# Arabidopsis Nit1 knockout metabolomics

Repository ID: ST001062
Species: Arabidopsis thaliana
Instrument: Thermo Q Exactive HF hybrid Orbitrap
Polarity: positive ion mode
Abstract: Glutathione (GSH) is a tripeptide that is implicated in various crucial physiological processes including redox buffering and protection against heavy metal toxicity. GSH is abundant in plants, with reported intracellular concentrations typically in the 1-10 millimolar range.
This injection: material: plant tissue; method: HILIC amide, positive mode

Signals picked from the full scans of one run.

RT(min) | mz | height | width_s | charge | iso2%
4.43 | 219.1019 | 1.4e6 | 6 | 1 | -
4.43 | 227.0917 | 8.4e5 | 6 | - | -
4.44 | 102.1279 | 5.5e6 | 45 | - | -
4.44 | 540.2448 | 4.1e6 | 5 | 1 | 6
4.44 | 137.0590 | 2.0e6 | 8 | - | -
4.47 | 88.0759 | 3.1e6 | 3 | - | -
4.48 | 257.1135 | 1.6e6 | 6 | 1 | -
4.48 | 297.1309 | 9.3e5 | 3 | 1 | -
4.49 | 144.0657 | 4.2e6 | 3 | 1 | 102
4.49 | 286.1289 | 1.3e6 | 9 | 1 | -
4.50 | 118.0653 | 1.9e6 | 2 | - | -
4.50 | 111.0555 | 1.3e6 | 21 | - | -
4.51 | 144.9824 | 4.4e6 | 7 | - | -
4.51 | 130.1592 | 3.5e6 | 26 | - | -
4.51 | 126.0551 | 1.9e6 | 4 | 1 | -
4.51 | 74.0966 | 1.2e6 | 7 | - | -
4.51 | 282.0977 | 8.6e5 | 7 | 1 | -
4.53 | 118.0653 | 1.9e6 | 3 | - | -
4.54 | 146.0636 | 4.4e6 | 3 | - | -
4.54 | 538.2292 | 1.2e6 | 6 | - | -
4.54 | 61.0400 | 1.2e6 | 58 | - | -
4.55 | 92.0370 | 1.0e6 | 7 | - | -
4.56 | 166.0726 | 2.4e6 | 7 | 1 | -
4.57 | 88.0759 | 3.2e6 | 3 | - | -
4.57 | 163.1330 | 2.2e6 | 187 | - | -
4.58 | 279.1079 | 1.4e6 | 7 | - | -
4.58 | 117.0548 | 1.1e6 | 7 | - | -
4.59 | 221.1210 | 1.0e6 | 5 | 1 | -
4.59 | 280.1395 | 9.5e5 | 9 | - | -
4.60 | 136.0620 | 6.9e6 | 5 | - | -
4.60 | 144.9824 | 4.5e6 | 10 | - | -
4.60 | 146.0636 | 4.5e6 | 24 | - | -
4.60 | 118.0653 | 1.9e6 | 6 | - | -
4.61 | 150.0776 | 1.6e6 | 7 | 1 | -
4.61 | 181.0532 | 9.1e5 | 5 | - | -
4.62 | 296.1345 | 5.4e6 | 7 | - | -
4.62 | 267.1443 | 6.1e6 | 7 | 1 | -
4.62 | 284.1708 | 4.9e6 | 6 | 1 | -
4.62 | 317.0638 | 4.5e6 | 7 | 1 | -
4.62 | 156.1134 | 1.8e6 | 10 | - | -
4.62 | 87.0806 | 1.8e6 | 7 | - | -
4.62 | 301.0899 | 1.5e6 | 7 | 1 | -
4.62 | 162.0552 | 1.4e6 | 6 | - | -
4.62 | 308.1321 | 1.3e6 | 4 | - | -
4.62 | 361.1976 | 1.2e6 | 5 | 1 | -
4.63 | 319.0795 | 6.7e6 | 4 | 1 | 6
4.63 | 303.1055 | 3.6e6 | 5 | 1 | -
4.63 | 425.1215 | 2.8e6 | 3 | 1 | -
4.63 | 379.0964 | 2.4e6 | 3 | 1 | -
4.63 | 146.9805 | 2.3e6 | 10 | - | -
4.63 | 409.1476 | 1.9e6 | 4 | 1 | -
4.63 | 230.1393 | 1.6e6 | 19 | 1 | -
4.63 | 543.3150 | 9.8e5 | 5 | 1 | -
4.63 | 559.2889 | 8.6e5 | 6 | 1 | -
4.63 | 373.1839 | 8.3e5 | 4 | 1 | -
4.64 | 233.0594 | 1.9e6 | 5 | 1 | -
4.64 | 217.0685 | 1.2e6 | 4 | - | -
4.65 | 230.9906 | 1.6e6 | 3 | 1 | -
4.66 | 210.0613 | 2.4e6 | 3 | 1 | -
4.67 | 275.0532 | 3.3e6 | 4 | 1 | 7
4.67 | 259.0793 | 3.2e6 | 4 | 1 | -
4.67 | 99.0442 | 2.7e6 | 2 | 1 | -
4.67 | 180.0869 | 1.0e6 | 6 | - | -
4.67 | 85.0285 | 8.4e5 | 7 | - | -
4.68 | 404.1921 | 3.4e6 | 5 | 1 | -
4.68 | 503.3221 | 1.7e6 | 3 | 1 | -
4.68 | 237.0973 | 1.4e6 | 7 | 1 | -
4.68 | 145.0497 | 1.1e6 | 7 | - | -
4.68 | 299.0532 | 9.2e5 | 2 | 1 | -
4.69 | 102.1279 | 6.7e6 | 15 | - | -
4.69 | 348.2023 | 2.4e6 | 6 | 1 | -
4.69 | 278.1239 | 2.2e6 | 7 | 1 | -
4.69 | 219.1018 | 1.4e6 | 7 | - | -
4.69 | 92.0370 | 1.4e6 | 2 | - | -
4.69 | 386.1087 | 1.1e6 | 4 | - | -
4.69 | 118.1227 | 9.1e5 | 4 | - | -
4.69 | 261.0973 | 9.0e5 | 8 | - | -
4.69 | 637.4101 | 8.3e5 | 3 | - | -
4.71 | 540.2449 | 3.1e6 | 7 | 1 | 9
4.71 | 116.0792 | 1.3e6 | 4 | - | -
4.71 | 304.2062 | 1.2e6 | 4 | - | -
4.71 | 186.1491 | 9.1e5 | 6 | - | -
4.72 | 105.1105 | 7.6e6 | 3 | - | -
4.72 | 118.0821 | 5.8e6 | 5 | 1 | -
4.72 | 377.1753 | 2.1e6 | 3 | - | -
4.72 | 464.2800 | 1.2e6 | 2 | 1 | -
4.72 | 465.2643 | 9.5e5 | 4 | 1 | -
4.72 | 487.2122 | 8.2e5 | 4 | 1 | -
4.73 | 158.0273 | 5.0e6 | 4 | 1 | -
4.73 | 141.0006 | 2.0e6 | 15 | - | -
4.73 | 194.1543 | 1.5e6 | 112 | - | -
4.75 | 224.0920 | 2.4e6 | 8 | 1 | -
4.75 | 378.1767 | 1.1e6 | 10 | - | -
4.75 | 99.0442 | 3.1e6 | 4 | - | -
4.75 | 218.1035 | 3.0e6 | 3 | 1 | 11
4.75 | 478.1241 | 2.5e6 | 5 | 1 | 13
4.75 | 306.1010 | 2.2e6 | 8 | 1 | -
4.75 | 399.2172 | 1.4e6 | 2 | - | -
4.75 | 293.0992 | 1.3e6 | 4 | - | -
4.75 | 318.1552 | 9.5e5 | 12 | - | -
4.75 | 286.1290 | 8.4e5 | 8 | - | -
4.76 | 138.1279 | 3.4e6 | 3 | 1 | -
4.76 | 361.1976 | 1.3e6 | 3 | - | -
4.77 | 113.1636 | 5.4e6 | 3 | - | -
4.77 | 142.0865 | 2.9e6 | 7 | 1 | -
4.77 | 60.0811 | 1.6e6 | 3 | - | -
4.77 | 436.1231 | 1.5e6 | 9 | 1 | -
4.77 | 200.0920 | 1.3e6 | 4 | - | -
4.78 | 88.0758 | 3.7e6 | 21 | - | -
4.78 | 267.0980 | 2.1e6 | 4 | - | -
4.78 | 137.0460 | 1.5e6 | 5 | - | -
4.79 | 121.0860 | 3.9e6 | 6 | - | -
4.79 | 366.2128 | 2.0e6 | 5 | 1 | -
4.79 | 103.0579 | 2.0e6 | 3 | - | -
4.79 | 343.2962 | 1.2e6 | 4 | - | -
4.80 | 328.1971 | 1.4e6 | 5 | 1 | -
4.80 | 283.1391 | 8.2e5 | 6 | - | -
4.81 | 305.1211 | 4.2e6 | 4 | 1 | -
4.81 | 350.1450 | 1.5e6 | 8 | 1 | -
4.82 | 321.0950 | 3.9e6 | 4 | 1 | -
4.82 | 352.1607 | 1.8e6 | 7 | - | -
4.82 | 171.0654 | 1.1e6 | 8 | - | -
4.86 | 102.8209 | 2.0e6 | 4 | - | -
4.86 | 100.1122 | 1.5e6 | 5 | - | -
4.87 | 416.4234 | 1.3e6 | 6 | - | -
4.87 | 416.4427 | 1.3e6 | 6 | - | -
4.87 | 409.1475 | 3.1e6 | 6 | 1 | -
4.88 | 570.2188 | 2.7e6 | 6 | 1 | 8
4.88 | 355.1181 | 2.0e6 | 4 | - | -
4.88 | 591.1484 | 1.3e6 | 3 | 1 | -
4.88 | 108.1321 | 1.1e6 | 9 | - | -
4.89 | 373.1286 | 5.2e6 | 5 | 1 | -
4.89 | 289.1261 | 3.8e6 | 4 | 1 | -
4.89 | 392.0747 | 3.6e6 | 5 | - | -
4.89 | 284.1707 | 3.2e6 | 7 | 1 | -
4.89 | 305.1002 | 3.1e6 | 4 | 1 | -
4.89 | 267.1442 | 2.7e6 | 7 | 1 | -
4.89 | 376.1007 | 2.0e6 | 6 | - | -
4.89 | 354.1763 | 1.6e6 | 4 | - | -
4.89 | 92.0370 | 1.3e6 | 6 | - | -
4.89 | 721.5576 | 1.0e6 | 7 | - | -
4.89 | 575.1738 | 9.4e5 | 3 | - | -
4.89 | 359.1318 | 8.6e5 | 3 | - | -
4.89 | 114.0663 | 3.2e6 | 4 | - | -
4.89 | 86.0966 | 2.2e6 | 5 | - | -
4.89 | 102.8222 | 1.6e6 | 2 | - | -
4.89 | 106.0501 | 8.1e5 | 2 | - | -
4.91 | 83.0605 | 1.0e6 | 15 | - | -
4.93 | 433.1135 | 6.6e6 | 4 | 1 | -
4.93 | 371.1455 | 6.2e6 | 5 | 1 | -
4.93 | 326.1239 | 2.2e6 | 6 | 1 | -
4.93 | 720.5549 | 2.0e6 | 7 | - | -
4.93 | 104.0890 | 2.0e6 | 2 | - | -
4.93 | 146.0602 | 1.6e6 | 5 | - | -
4.93 | 189.0947 | 1.3e6 | 4 | - | -
4.93 | 287.0554 | 1.3e6 | 4 | - | -
4.93 | 156.1021 | 1.1e6 | 5 | - | -
4.93 | 207.0656 | 1.1e6 | 6 | - | -
4.93 | 192.0658 | 4.2e6 | 3 | 1 | -
4.94 | 207.1054 | 2.2e6 | 4 | 1 | -
4.94 | 231.1342 | 1.7e6 | 4 | - | -
4.94 | 600.2292 | 1.4e6 | 6 | 1 | -
4.94 | 97.0763 | 8.4e5 | 5 | - | -
4.95 | 100.1122 | 2.8e6 | 3 | - | -
4.95 | 176.1105 | 2.1e6 | 4 | - | -
4.95 | 124.0871 | 1.1e6 | 27 | - | -
4.95 | 211.1193 | 8.5e5 | 5 | - | -
4.96 | 102.1280 | 7.2e6 | 9 | 1 | -
4.96 | 516.1806 | 1.6e6 | 4 | 1 | -
4.96 | 88.0758 | 3.2e6 | 11 | - | -
4.98 | 153.1276 | 2.6e6 | 5 | - | -
4.98 | 124.1122 | 2.1e6 | 3 | - | -
4.98 | 204.0878 | 1.9e6 | 3 | - | -
4.98 | 177.0661 | 1.6e6 | 8 | - | -
4.98 | 314.1815 | 1.9e6 | 6 | - | -
4.98 | 60.0810 | 1.5e6 | 3 | - | -
4.98 | 481.1352 | 1.5e6 | 3 | - | -
4.98 | 464.1084 | 1.1e6 | 3 | - | -
5.01 | 102.8211 | 3.6e6 | 5 | - | -
5.01 | 105.4168 | 3.5e6 | 5 | - | -
5.01 | 416.4426 | 2.2e6 | 6 | - | -
5.01 | 416.4232 | 2.1e6 | 6 | - | -
5.01 | 138.1279 | 5.1e6 | 2 | - | -
5.01 | 416.4331 | 4.5e6 | 5 | - | -
5.01 | 478.1241 | 4.4e6 | 2 | 1 | -
5.01 | 218.1035 | 4.3e6 | 2 | - | -
5.01 | 103.8152 | 3.8e6 | 3 | - | -
5.01 | 207.2070 | 2.6e6 | 4 | - | -
5.01 | 60.0811 | 2.1e6 | 4 | - | -
5.01 | 170.1000 | 1.1e6 | 2 | - | -
5.01 | 571.2211 | 1.0e6 | 2 | - | -
5.01 | 436.1231 | 8.6e5 | 3 | - | -
5.02 | 104.3992 | 3.0e6 | 4 | - | -
5.02 | 104.6852 | 8.3e5 | 5 | - | -
5.03 | 108.1321 | 1.7e6 | 4 | - | -
5.03 | 103.2204 | 8.4e5 | 4 | - | -
5.04 | 104.0881 | 5.6e6 | 4 | - | -
5.04 | 373.1286 | 4.0e6 | 4 | 1 | -
5.04 | 118.0653 | 2.5e6 | 39 | - | -
5.04 | 474.2336 | 1.9e6 | 3 | - | -
5.05 | 156.1134 | 8.2e5 | 14 | - | -
5.06 | 393.1349 | 3.0e6 | 4 | 1 | -
5.06 | 600.2290 | 1.6e6 | 4 | - | -
5.06 | 92.0370 | 1.3e6 | 7 | - | -
5.07 | 343.1198 | 2.2e6 | 5 | 1 | -
5.07 | 140.0707 | 3.1e6 | 3 | - | -
5.07 | 85.0762 | 1.3e6 | 5 | - | -
5.08 | 130.0653 | 5.7e6 | 3 | - | -
5.09 | 399.2166 | 2.9e6 | 5 | - | -
5.09 | 377.1609 | 2.5e6 | 4 | 1 | -
5.09 | 83.0605 | 1.1e6 | 25 | - | -
5.10 | 364.1719 | 5.3e6 | 5 | 1 | -
5.10 | 70.0653 | 5.2e6 | 3 | 1 | -
5.10 | 466.2191 | 4.0e6 | 4 | 1 | -
5.10 | 433.1135 | 3.7e6 | 3 | 1 | -
5.10 | 175.1153 | 3.2e6 | 4 | - | -
5.10 | 516.1806 | 2.6e6 | 3 | 1 | -
5.10 | 400.2369 | 1.5e6 | 4 | 1 | -
5.10 | 146.9805 | 1.5e6 | 28 | - | -
5.10 | 111.0918 | 1.2e6 | 15 | - | -
5.10 | 72.0809 | 9.9e5 | 9 | - | -
5.10 | 154.0725 | 8.6e5 | 4 | - | -
5.10 | 449.1923 | 8.3e5 | 4 | - | -
5.10 | 116.0707 | 4.5e6 | 4 | - | -
5.10 | 142.0977 | 1.8e6 | 6 | - | -
5.12 | 70.0653 | 7.4e6 | 3 | - | -
5.12 | 176.1106 | 4.2e6 | 2 | 1 | -
5.12 | 639.2616 | 1.3e6 | 3 | 1 | -
5.12 | 84.2883 | 8.1e5 | 5 | - | -
5.13 | 196.0463 | 6.8e6 | 3 | 1 | 8
5.13 | 140.0708 | 5.6e6 | 4 | 1 | -
5.13 | 280.1183 | 9.4e5 | 4 | - | -
5.13 | 159.0785 | 8.5e5 | 4 | - | -
5.13 | 124.1122 | 1.9e6 | 2 | - | -
5.14 | 117.0574 | 1.5e6 | 2 | - | -
5.15 | 204.0875 | 2.1e6 | 5 | - | -
5.15 | 481.1349 | 1.8e6 | 3 | 1 | 14
5.15 | 464.1084 | 1.3e6 | 3 | - | -
5.15 | 353.1713 | 1.3e6 | 4 | 1 | -
5.16 | 117.0575 | 2.5e6 | 3 | 1 | -
5.16 | 131.0686 | 1.9e6 | 8 | - | -
5.16 | 249.1159 | 1.5e6 | 4 | - | -
5.17 | 293.1169 | 3.0e6 | 3 | 1 | 6
5.18 | 302.1239 | 4.7e6 | 15 | 1 | 3
5.18 | 144.9823 | 3.1e6 | 29 | 1 | -
5.18 | 212.1132 | 2.1e6 | 4 | - | -
5.18 | 163.0604 | 1.4e6 | 6 | - | -
5.18 | 301.1398 | 1.1e6 | 6 | 1 | -
5.19 | 506.1663 | 2.2e6 | 3 | 1 | -
5.19 | 326.1238 | 1.0e6 | 4 | 1 | -
5.20 | 457.2074 | 1.8e6 | 5 | 1 | -
5.20 | 232.1198 | 1.0e6 | 9 | - | -
5.20 | 214.0777 | 8.7e5 | 9 | - | -
5.21 | 191.1432 | 1.9e6 | 3 | 1 | -
5.21 | 284.1344 | 1.4e6 | 6 | 1 | 5
5.21 | 209.1540 | 1.2e6 | 4 | 1 | -
5.21 | 133.1013 | 1.1e6 | 4 | - | -
5.21 | 420.2234 | 9.6e5 | 4 | 1 | -
5.21 | 474.2341 | 8.4e5 | 4 | 1 | -
5.22 | 252.0904 | 1.5e6 | 4 | 1 | -
5.23 | 213.0366 | 5.0e6 | 3 | 1 | -
5.23 | 162.0551 | 3.6e6 | 5 | - | -
5.23 | 520.3405 | 3.0e6 | 2 | 1 | -
5.23 | 145.0497 | 1.3e6 | 7 | - | -
5.23 | 97.0286 | 8.5e5 | 5 | - | -
5.24 | 85.0285 | 1.1e6 | 8 | - | -
5.24 | 166.0726 | 1.8e6 | 5 | - | -
5.26 | 117.0574 | 7.4e6 | 2 | 1 | -
5.26 | 177.0483 | 5.6e6 | 2 | 1 | 3
5.26 | 189.0483 | 2.2e6 | 2 | 1 | -
5.26 | 73.0649 | 2.0e6 | 6 | - | -
5.26 | 144.0684 | 1.2e6 | 2 | - | -
5.26 | 219.0590 | 1.2e6 | 3 | - | -
5.26 | 132.0446 | 1.1e6 | 3 | - | -
5.26 | 278.0697 | 9.5e5 | 5 | - | -
5.26 | 135.1170 | 9.0e5 | 4 | - | -
5.26 | 129.0574 | 8.2e5 | 2 | - | -
5.26 | 207.0592 | 8.2e5 | 3 | - | -
5.27 | 513.1337 | 4.8e6 | 2 | 1 | 8
5.27 | 558.1912 | 4.7e6 | 2 | 1 | 6
5.27 | 289.0921 | 4.7e6 | 5 | 1 | -
5.27 | 368.2284 | 4.4e6 | 4 | 1 | 2
5.27 | 319.1445 | 4.0e6 | 2 | 1 | -
5.27 | 127.0391 | 3.2e6 | 5 | 1 | 4
5.27 | 518.3248 | 3.0e6 | 2 | 1 | -
5.27 | 147.0554 | 2.7e6 | 2 | - | -
5.27 | 381.1121 | 2.4e6 | 2 | 1 | -
5.27 | 448.1820 | 2.2e6 | 3 | 1 | -
5.27 | 99.7785 | 2.0e6 | 2 | - | -
5.27 | 145.0525 | 1.5e6 | 3 | - | -
5.27 | 99.7806 | 1.3e6 | 2 | - | -
5.27 | 314.1813 | 1.2e6 | 12 | - | -
5.27 | 92.0370 | 9.7e5 | 4 | - | -
5.27 | 351.2018 | 8.3e5 | 5 | 1 | -
5.27 | 128.0496 | 8.3e5 | 2 | - | -
5.27 | 162.0373 | 8.2e5 | 3 | - | -
5.27 | 207.1053 | 8.2e5 | 4 | - | -
5.27 | 117.0575 | 4.6e6 | 2 | 1 | -
5.27 | 96.0445 | 3.8e6 | 2 | - | -
5.27 | 404.1952 | 8.4e5 | 4 | 1 | -
5.28 | 269.1023 | 1.2e6 | 6 | 1 | -
5.28 | 383.2181 | 1.1e6 | 4 | 1 | -
5.29 | 202.1804 | 1.4e6 | 5 | 1 | -
5.29 | 193.0897 | 1.1e6 | 5 | 1 | -
5.29 | 113.0711 | 1.0e6 | 4 | - | -
5.30 | 96.0445 | 5.8e6 | 3 | 1 | -
5.30 | 324.1480 | 3.0e6 | 3 | 1 | 4
5.31 | 68.1296 | 9.9e5 | 2 | - | -
5.31 | 61.0400 | 9.0e5 | 31 | - | -
5.32 | 208.0828 | 6.2e6 | 3 | 1 | 9
5.32 | 370.1358 | 5.4e6 | 3 | 1 | 7
5.32 | 190.0721 | 8.7e5 | 3 | - | -
5.32 | 467.1196 | 8.6e5 | 3 | - | -
5.33 | 169.2573 | 5.1e6 | 4 | 1 | -
5.33 | 66.1156 | 1.4e6 | 4 | - | -
5.33 | 68.1297 | 1.4e6 | 3 | - | -
5.33 | 513.1212 | 3.7e6 | 3 | 1 | 7
5.33 | 496.0938 | 1.3e6 | 2 | - | -
5.33 | 84.1261 | 8.4e5 | 4 | - | -
5.33 | 236.0742 | 8.4e5 | 6 | - | -
5.34 | 520.3407 | 4.5e6 | 2 | 1 | -
5.34 | 287.1242 | 3.7e6 | 5 | 1 | -
5.34 | 346.1502 | 3.1e6 | 4 | 1 | -
5.34 | 516.1718 | 2.5e6 | 2 | 1 | -
5.34 | 294.0976 | 2.0e6 | 3 | 1 | -
5.34 | 188.1283 | 1.1e6 | 29 | 1 | -
5.34 | 308.1245 | 1.0e6 | 5 | 1 | -
5.34 | 175.1484 | 9.6e5 | 2 | - | -
5.35 | 102.1279 | 3.8e6 | 6 | - | -
5.35 | 464.2134 | 3.2e6 | 3 | 1 | -
5.35 | 170.1403 | 1.6e6 | 5 | - | -
5.36 | 496.3406 | 4.3e6 | 2 | 1 | -
5.36 | 88.0758 | 3.7e6 | 15 | - | -
5.36 | 88.0507 | 2.2e6 | 3 | - | -
5.37 | 303.1055 | 2.8e6 | 3 | 1 | -
5.37 | 99.0555 | 2.4e6 | 1 | - | -
5.37 | 319.0794 | 1.2e6 | 2 | - | -
5.37 | 239.1505 | 1.1e6 | 3 | - | -
5.38 | 298.1501 | 5.5e6 | 5 | 1 | 3
5.38 | 81.0449 | 4.0e6 | 2 | 1 | -
5.38 | 518.3249 | 2.7e6 | 2 | 1 | -
5.38 | 232.1296 | 1.7e6 | 4 | 1 | -
5.40 | 134.0813 | 6.7e6 | 3 | 1 | -
5.40 | 88.0758 | 4.2e6 | 5 | - | -
5.40 | 252.1089 | 9.2e5 | 3 | - | -
5.41 | 310.1475 | 7.1e6 | 4 | 1 | 6
5.41 | 807.3459 | 2.1e6 | 5 | 1 | 14
5.41 | 144.0657 | 1.4e6 | 4 | - | -
5.41 | 247.0750 | 8.4e5 | 4 | - | -
5.41 | 130.0501 | 3.1e6 | 37 | - | -
5.41 | 191.0487 | 2.0e6 | 7 | 1 | 4
5.41 | 719.1229 | 1.2e6 | 4 | 1 | -
5.42 | 220.1083 | 8.8e5 | 3 | - | -
5.43 | 363.0690 | 4.9e6 | 6 | 1 | -
5.43 | 385.1247 | 3.1e6 | 5 | 1 | -
5.43 | 531.1287 | 2.0e6 | 5 | 1 | -
5.43 | 703.1490 | 1.8e6 | 4 | 1 | 7
5.43 | 225.0760 | 1.2e6 | 6 | - | -
5.43 | 92.0370 | 1.0e6 | 7 | - | -
5.43 | 440.0783 | 9.1e5 | 6 | - | -
5.43 | 399.1404 | 5.9e6 | 5 | 1 | -
5.43 | 175.0392 | 5.6e6 | 4 | 1 | -
5.43 | 89.5264 | 4.8e6 | 5 | - | -
5.43 | 147.0442 | 4.4e6 | 4 | 1 | -
5.43 | 91.0544 | 3.2e6 | 5 | 1 | -
5.43 | 89.5282 | 2.9e6 | 5 | - | -
5.43 | 119.0493 | 2.7e6 | 4 | - | -
5.43 | 340.0792 | 2.6e6 | 6 | - | -
5.43 | 366.1778 | 2.1e6 | 5 | 1 | -
5.45 | 499.1056 | 5.1e6 | 3 | 1 | 12
5.45 | 234.1240 | 1.8e6 | 4 | 1 | -
5.45 | 103.0544 | 9.3e5 | 5 | - | -
5.45 | 424.1040 | 9.2e5 | 6 | - | -
5.46 | 482.0790 | 1.9e6 | 3 | 1 | -
5.46 | 154.0864 | 1.0e6 | 8 | - | -
5.46 | 133.0609 | 1.5e6 | 7 | - | -
5.46 | 161.0996 | 1.2e6 | 4 | - | -
5.47 | 253.1285 | 6.7e6 | 5 | 1 | -
5.47 | 460.1453 | 8.4e5 | 3 | - | -
5.48 | 126.0663 | 1.9e6 | 3 | - | -
5.49 | 307.1769 | 7.0e6 | 4 | 1 | -
5.49 | 287.1241 | 5.1e6 | 4 | 1 | -
5.49 | 414.1619 | 1.6e6 | 5 | 1 | -
5.49 | 120.0657 | 1.6e6 | 3 | - | -
5.49 | 174.0552 | 1.3e6 | 3 | - | -
5.49 | 163.0868 | 1.1e6 | 4 | - | -
5.49 | 125.0711 | 1.1e6 | 5 | - | -
5.49 | 88.0758 | 7.2e6 | 3 | - | -
5.50 | 182.0637 | 7.5e6 | 3 | 1 | 5
5.50 | 344.1167 | 4.4e6 | 3 | 1 | -
5.51 | 96.0809 | 6.2e6 | 3 | 1 | -
5.51 | 146.0636 | 5.7e6 | 9 | 1 | -
5.51 | 453.1036 | 5.2e6 | 3 | 1 | 14
5.51 | 118.0653 | 2.7e6 | 20 | - | -
5.51 | 436.0769 | 2.0e6 | 3 | 1 | 12
5.51 | 145.0497 | 1.9e6 | 6 | - | -
5.51 | 85.0285 | 1.3e6 | 6 | - | -
5.51 | 402.2130 | 1.0e6 | 2 | - | -
5.51 | 163.0603 | 1.0e6 | 5 | - | -
5.51 | 434.2025 | 9.5e5 | 3 | 1 | -
